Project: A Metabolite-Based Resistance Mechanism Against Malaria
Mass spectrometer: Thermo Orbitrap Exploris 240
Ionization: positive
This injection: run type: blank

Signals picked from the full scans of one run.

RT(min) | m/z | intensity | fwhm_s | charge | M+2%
7.10 | 265.0365 | 2.2e4 | 11 | - | -
7.10 | 255.0077 | 1.9e4 | 7 | - | -
7.10 | 223.0121 | 1.6e4 | 9 | - | -
7.10 | 287.0183 | 1.5e4 | 9 | - | -
7.10 | 440.3572 | 1.3e4 | 50 | - | -
7.10 | 430.3630 | 1.3e4 | 13 | - | -
7.10 | 109.0758 | 1.1e4 | 10 | - | -
7.10 | 101.1152 | 9.9e3 | 18 | - | -
7.11 | 224.0100 | 2.9e4 | 9 | - | -
7.11 | 165.0509 | 2.0e4 | 8 | - | -
7.11 | 245.9919 | 1.9e4 | 8 | - | -
7.11 | 244.9940 | 1.8e4 | 7 | - | -
7.11 | 223.2164 | 1.1e4 | 36 | - | -
7.11 | 250.1772 | 1.1e4 | 9 | - | -
7.11 | 276.9895 | 9.8e3 | 6 | - | -
7.11 | 303.9504 | 9.5e3 | 5 | - | -
7.13 | 480.3340 | 1.4e4 | 43 | - | -
7.13 | 316.2111 | 1.1e4 | 74 | - | -
7.13 | 351.3289 | 1.1e4 | 7 | - | -
7.13 | 214.1797 | 1.0e4 | 28 | - | -
7.14 | 210.1121 | 3.1e4 | 136 | - | -
7.14 | 145.1696 | 1.8e4 | 64 | - | -
7.14 | 498.3991 | 1.2e4 | 28 | - | -
7.14 | 454.3729 | 1.1e4 | 45 | - | -
7.14 | 225.1592 | 9.7e3 | 9 | - | -
7.16 | 171.1124 | 1.1e4 | 17 | - | -
7.16 | 500.3783 | 9.7e3 | 16 | - | -
7.17 | 74.0968 | 4.6e4 | 7 | - | -
7.17 | 184.1440 | 1.1e4 | 17 | - | -
7.17 | 199.9986 | 1.1e4 | 36 | - | -
7.17 | 352.8415 | 9.7e3 | 27 | - | -
7.17 | 178.1586 | 9.5e3 | 9 | - | -
7.19 | 206.1898 | 1.1e4 | 50 | - | -
7.22 | 196.1327 | 1.1e4 | 17 | - | -
7.23 | 306.8918 | 1.4e4 | 60 | - | -
7.25 | 332.3177 | 1.7e4 | 154 | - | -
7.25 | 173.1168 | 1.3e4 | 23 | - | -
7.25 | 396.3312 | 9.6e3 | 7 | - | -
7.26 | 541.4490 | 1.2e4 | 38 | - | -
7.26 | 183.1124 | 1.0e4 | 6 | - | -
7.26 | 268.1749 | 1.0e4 | 17 | - | -
7.28 | 227.1273 | 1.1e4 | 57 | - | -
7.28 | 354.2843 | 1.1e4 | 9 | - | -
7.31 | 185.9774 | 1.2e4 | 12 | - | -
7.31 | 200.1640 | 1.0e4 | 13 | - | -
7.33 | 100.9667 | 1.3e4 | 15 | - | -
7.33 | 258.1694 | 9.9e3 | 8 | - | -
7.33 | 377.8061 | 9.9e3 | 20 | - | -
7.36 | 350.8454 | 1.6e4 | 65 | - | -
7.36 | 447.3421 | 1.1e4 | 11 | - | -
7.36 | 281.1953 | 1.0e4 | 5 | - | -
7.37 | 332.8793 | 9.9e3 | 44 | - | -
7.39 | 227.1749 | 1.1e4 | 62 | - | -
7.40 | 361.8719 | 3.8e4 | 27 | - | -
7.40 | 455.8223 | 1.2e4 | 21 | - | -
7.40 | 241.1834 | 1.1e4 | 35 | - | -
7.40 | 557.4440 | 1.1e4 | 34 | - | -
7.40 | 389.2499 | 1.0e4 | 16 | - | -
7.42 | 351.8431 | 1.6e4 | 22 | - | -
7.43 | 378.3570 | 1.8e4 | 144 | - | -
7.43 | 332.3433 | 1.5e4 | 20 | - | -
7.43 | 325.2478 | 1.0e4 | 5 | - | -
7.43 | 310.9112 | 9.9e3 | 22 | - | -
7.45 | 470.8106 | 1.3e4 | 44 | - | -
7.45 | 386.8371 | 1.0e4 | 19 | - | -
7.45 | 430.3629 | 9.5e3 | 18 | - | -
7.46 | 119.0893 | 3.0e4 | 206 | - | -
7.46 | 240.9022 | 1.2e4 | 55 | - | -
7.46 | 230.1746 | 9.7e3 | 25 | - | -
7.46 | 396.3311 | 9.6e3 | 21 | - | -
7.46 | 81.0445 | 9.6e3 | 10 | - | -
7.48 | 354.0320 | 1.6e4 | 11 | - | -
7.48 | 196.1539 | 1.2e4 | 14 | - | -
7.48 | 82.9447 | 1.2e4 | 6 | - | -
7.48 | 155.1063 | 1.1e4 | 29 | - | -
7.48 | 129.1383 | 1.1e4 | 37 | - | -
7.48 | 182.0808 | 1.0e4 | 6 | - | -
7.48 | 262.1337 | 9.7e3 | 6 | - | -
7.49 | 313.0057 | 2.5e4 | 9 | - | -
7.49 | 352.2322 | 1.1e4 | 20 | - | -
7.49 | 448.3623 | 1.1e4 | 17 | - | -
7.49 | 292.0211 | 1.0e4 | 4 | - | -
7.49 | 211.1436 | 1.0e4 | 20 | - | -
7.49 | 176.9535 | 9.8e3 | 21 | - | -
7.49 | 288.1799 | 9.6e3 | 11 | - | -
7.51 | 232.0647 | 6.1e4 | 6 | - | -
7.51 | 142.0955 | 3.2e4 | 7 | - | -
7.51 | 248.0386 | 2.3e4 | 12 | - | -
7.51 | 291.0237 | 2.0e4 | 6 | - | -
7.51 | 370.9641 | 1.2e4 | 4 | - | -
7.51 | 498.3991 | 1.1e4 | 17 | - | -
7.51 | 158.9635 | 1.0e4 | 13 | - | -
7.51 | 275.1097 | 1.0e4 | 22 | - | -
7.51 | 176.1390 | 1.0e4 | 5 | - | -
7.51 | 331.0524 | 9.7e3 | 6 | - | -
7.52 | 290.0262 | 2.9e4 | 8 | - | -
7.52 | 312.0077 | 2.0e4 | 10 | - | -
7.52 | 129.0639 | 1.5e4 | 6 | - | -
7.52 | 380.9929 | 1.4e4 | 11 | - | -
7.52 | 153.0638 | 1.3e4 | 6 | - | -
